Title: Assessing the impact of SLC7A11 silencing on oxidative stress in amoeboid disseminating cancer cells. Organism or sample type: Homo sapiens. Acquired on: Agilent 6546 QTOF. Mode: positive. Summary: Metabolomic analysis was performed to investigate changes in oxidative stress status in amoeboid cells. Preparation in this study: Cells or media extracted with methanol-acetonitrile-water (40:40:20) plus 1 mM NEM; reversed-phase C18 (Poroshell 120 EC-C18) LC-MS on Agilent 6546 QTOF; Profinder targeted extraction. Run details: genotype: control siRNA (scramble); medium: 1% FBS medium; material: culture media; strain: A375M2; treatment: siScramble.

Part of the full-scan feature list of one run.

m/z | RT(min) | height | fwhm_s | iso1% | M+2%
686.231 | 10.85 | 9.8e4 | 6 | 36 | 14
515.165 | 10.86 | 6.6e4 | 6 | 24 | -
211.142 | 10.95 | 5.0e6 | 6 | 14 | 1
143.080 | 10.95 | 4.2e5 | 6 | 8 | -
257.147 | 10.95 | 1.4e5 | 7 | 19 | -
155.080 | 10.95 | 1.4e5 | 6 | - | -
101.070 | 10.95 | 5.6e4 | 7 | - | -
115.085 | 10.95 | 5.1e4 | 6 | - | -
394.100 | 11.00 | 2.2e5 | 6 | 20 | 6
372.118 | 11.00 | 2.1e5 | 7 | 19 | 6
326.113 | 11.00 | 1.4e5 | 7 | 17 | 6
515.164 | 11.03 | 7.1e4 | 6 | 29 | 10
454.124 | 11.06 | 1.1e5 | 11 | 17 | 8
686.230 | 11.06 | 8.1e4 | 14 | - | -
432.143 | 11.13 | 2.0e5 | 10 | 20 | 7
309.123 | 11.28 | 3.8e6 | 8 | 19 | 4
331.105 | 11.28 | 1.7e6 | 9 | 19 | 6
174.056 | 11.28 | 9.6e5 | 9 | 9 | 6
128.051 | 11.28 | 5.8e5 | 9 | 7 | 5
253.128 | 11.28 | 3.7e5 | 10 | 17 | 2
177.100 | 11.28 | 3.2e5 | 9 | 12 | -
639.220 | 11.28 | 2.9e5 | 6 | 33 | 14
263.118 | 11.28 | 2.4e5 | 9 | 20 | 6
100.038 | 11.28 | 9.6e4 | 9 | 9 | 17
347.078 | 11.28 | 7.2e4 | 9 | 20 | 12
164.050 | 11.28 | 5.8e4 | 9 | 12 | -
113.028 | 11.28 | 5.3e4 | 9 | - | -
353.112 | 11.30 | 7.8e5 | 8 | 18 | 6
160.041 | 11.30 | 4.6e5 | 10 | 8 | 5
335.102 | 11.30 | 4.0e5 | 9 | 19 | 7
375.094 | 11.30 | 3.6e5 | 8 | 19 | 7
114.036 | 11.30 | 1.4e5 | 10 | 7 | 6
136.074 | 11.30 | 1.3e5 | 9 | 10 | -
217.061 | 11.30 | 1.3e5 | 10 | 11 | 5
683.209 | 11.30 | 1.3e5 | 6 | 38 | 15
727.198 | 11.30 | 7.4e4 | 7 | 42 | 19
191.082 | 11.30 | 5.1e4 | 9 | 11 | -
352.122 | 11.33 | 7.5e4 | 4 | - | -
132.079 | 11.33 | 5.1e4 | 5 | - | -
188.068 | 11.35 | 2.0e5 | 5 | - | -
284.136 | 11.35 | 9.9e4 | 5 | - | -
330.140 | 11.35 | 8.4e4 | 4 | - | -
245.125 | 11.56 | 8.0e5 | 6 | 15 | 2
119.071 | 11.56 | 1.9e5 | 7 | 10 | -
188.068 | 11.56 | 6.3e4 | 6 | 14 | -
118.063 | 11.56 | 6.1e4 | 6 | - | -
284.136 | 11.56 | 6.1e4 | 6 | 20 | -
245.125 | 12.05 | 3.8e6 | 6 | 17 | 2
119.071 | 12.05 | 9.5e5 | 6 | 9 | -
313.111 | 12.05 | 4.5e5 | 6 | 18 | 3
118.063 | 12.05 | 2.7e5 | 6 | - | -
291.129 | 12.05 | 1.9e5 | 7 | 20 | -
103.052 | 12.05 | 6.6e4 | 6 | 15 | -
130.063 | 12.05 | 6.1e4 | 7 | - | -
104.048 | 12.05 | 5.6e4 | 6 | - | -
126.053 | 12.05 | 5.2e4 | 6 | 10 | 19
146.094 | 12.05 | 5.1e4 | 6 | - | -
641.188 | 12.50 | 1.8e5 | 9 | 34 | 16
641.188 | 12.83 | 1.5e5 | 7 | 34 | 16
663.169 | 12.85 | 6.6e4 | 7 | 38 | 14
385.140 | 12.86 | 5.9e4 | 6 | 20 | -
1222.321 | 12.90 | 5.8e4 | 6 | - | -
1222.177 | 12.91 | 5.4e4 | 7 | - | -
581.164 | 12.95 | 1.2e6 | 10 | 31 | 14
603.145 | 12.95 | 4.3e5 | 10 | 30 | 14
422.131 | 12.95 | 1.8e5 | 12 | 24 | 7
247.070 | 12.95 | 1.3e5 | 11 | 14 | 6
335.100 | 12.95 | 1.2e5 | 12 | 20 | 9
160.040 | 12.96 | 6.7e4 | 12 | 10 | -
328.157 | 13.50 | 8.4e4 | 6 | 20 | -
357.082 | 13.56 | 1.9e6 | 6 | 20 | 6
691.176 | 13.56 | 6.1e5 | 5 | 43 | 19
160.040 | 13.56 | 3.2e5 | 6 | 9 | 5
176.067 | 13.56 | 2.5e5 | 6 | 13 | -
198.049 | 13.56 | 2.5e5 | 6 | 14 | -
182.021 | 13.56 | 1.5e5 | 6 | 9 | 5
114.035 | 13.56 | 1.2e5 | 7 | 7 | 6
329.087 | 13.56 | 6.9e4 | 6 | 19 | -
313.093 | 13.56 | 6.7e4 | 6 | 18 | -
189.066 | 13.56 | 5.2e4 | 6 | - | -
335.100 | 13.58 | 5.8e4 | 7 | 22 | -
398.126 | 13.68 | 1.0e5 | 6 | 23 | -
687.205 | 14.12 | 9.8e4 | 8 | 40 | 18
648.219 | 14.48 | 5.8e5 | 6 | 36 | 9
608.226 | 14.48 | 1.1e5 | 6 | 39 | 10
664.192 | 14.48 | 7.3e4 | 5 | 35 | 16
626.236 | 14.48 | 6.4e4 | 6 | 34 | 8
321.143 | 14.50 | 8.9e5 | 6 | 15 | 6
523.172 | 14.60 | 1.2e5 | 6 | 30 | 6
406.197 | 14.68 | 7.2e4 | 5 | 34 | 5
257.132 | 14.87 | 6.5e4 | 7 | 14 | -
355.363 | 14.90 | 2.7e5 | 7 | 26 | 4
523.173 | 14.97 | 9.1e5 | 6 | 27 | 6
539.146 | 14.97 | 7.0e4 | 7 | 29 | 11
339.369 | 15.07 | 8.9e5 | 7 | 24 | 3
322.342 | 15.07 | 1.5e5 | 7 | 28 | 4
523.173 | 15.20 | 1.3e5 | 6 | 28 | 6
648.220 | 15.38 | 2.5e5 | 6 | 32 | -
616.169 | 15.50 | 1.0e5 | 9 | 43 | 11
648.221 | 15.65 | 1.4e6 | 7 | 36 | 8
664.193 | 15.65 | 1.5e5 | 7 | 35 | 17
1273.450 | 15.65 | 5.5e4 | 5 | 72 | 32
431.090 | 15.68 | 6.1e4 | 6 | 26 | 12
648.221 | 16.07 | 2.8e5 | 8 | 35 | 8
225.146 | 16.08 | 5.5e4 | 7 | 13 | -
773.268 | 16.30 | 1.9e5 | 6 | 38 | 12
253.261 | 16.45 | 1.4e5 | 6 | 21 | -
270.313 | 16.62 | 6.5e4 | 6 | 19 | -
311.143 | 16.63 | 5.7e4 | 11 | 16 | -
287.083 | 16.70 | 5.3e4 | 9 | 14 | 13
367.205 | 16.83 | 6.0e4 | 10 | 23 | 5
333.164 | 16.85 | 2.5e5 | 7 | 21 | 4
339.334 | 16.92 | 1.8e5 | 8 | 26 | 4
304.298 | 17.08 | 5.2e6 | 5 | 23 | 3
212.235 | 17.08 | 2.9e5 | 5 | 15 | 1
437.190 | 17.27 | 2.3e5 | 6 | 28 | 6
453.163 | 17.27 | 1.7e5 | 6 | 32 | 12
323.144 | 17.45 | 6.4e5 | 7 | 16 | 3
257.113 | 17.65 | 1.3e5 | 8 | 16 | 3
298.344 | 17.68 | 1.6e5 | 5 | 25 | 3
553.380 | 17.98 | 1.4e5 | 56 | - | -
553.365 | 18.02 | 1.3e5 | 21 | - | -
919.471 | 18.05 | 7.4e4 | 6 | 49 | 15
453.206 | 18.10 | 1.1e5 | 16 | 26 | 8
435.196 | 18.12 | 7.6e4 | 6 | 25 | 7
554.380 | 18.12 | 5.4e4 | 24 | - | -
332.329 | 18.18 | 2.9e6 | 5 | 28 | 4
240.267 | 18.18 | 1.4e5 | 5 | 19 | -
402.355 | 18.20 | 1.2e5 | 6 | 26 | 5
339.109 | 18.25 | 8.1e4 | 6 | 22 | 4
451.190 | 18.25 | 5.7e4 | 9 | 25 | -
413.263 | 18.27 | 3.0e5 | 71 | 28 | -
823.308 | 18.27 | 5.9e4 | 6 | 49 | 16
928.668 | 18.40 | 7.1e4 | 71 | 38 | 13
284.329 | 18.42 | 1.0e5 | 6 | 25 | 4
927.665 | 18.45 | 1.1e5 | 70 | - | -
553.366 | 18.47 | 1.4e5 | 16 | - | -
326.376 | 18.53 | 4.4e6 | 4 | 25 | 3
186.220 | 18.53 | 6.1e4 | 5 | 14 | -
298.345 | 18.57 | 9.6e4 | 6 | 24 | -
371.114 | 18.92 | 7.3e4 | 6 | 27 | 5
360.360 | 18.93 | 2.0e5 | 5 | 31 | 4
509.232 | 18.97 | 5.3e4 | 7 | 27 | 7
430.386 | 19.02 | 1.3e5 | 5 | 33 | 4
431.295 | 19.02 | 6.8e4 | 8 | 23 | 6
387.269 | 19.07 | 9.7e4 | 7 | 25 | 5
343.243 | 19.10 | 5.8e4 | 7 | 22 | -
327.154 | 19.32 | 3.5e5 | 8 | 22 | 3
569.289 | 19.45 | 6.4e4 | 13 | 33 | 9
386.379 | 19.49 | 3.1e5 | 29 | 29 | 6
561.227 | 19.59 | 8.8e4 | 6 | 32 | 9
299.160 | 19.60 | 2.6e5 | 8 | 20 | 4
221.116 | 19.62 | 9.5e4 | 8 | 19 | -
521.203 | 19.72 | 7.9e4 | 6 | 34 | 8
421.217 | 19.79 | 4.3e5 | 6 | 24 | 4
709.466 | 19.79 | 5.1e4 | 7 | 33 | 12
489.207 | 19.82 | 9.4e5 | 5 | 26 | 5
665.440 | 19.84 | 5.4e4 | 7 | 35 | -
421.230 | 19.89 | 3.8e5 | 6 | 21 | 4
621.415 | 19.90 | 6.5e4 | 7 | 34 | -
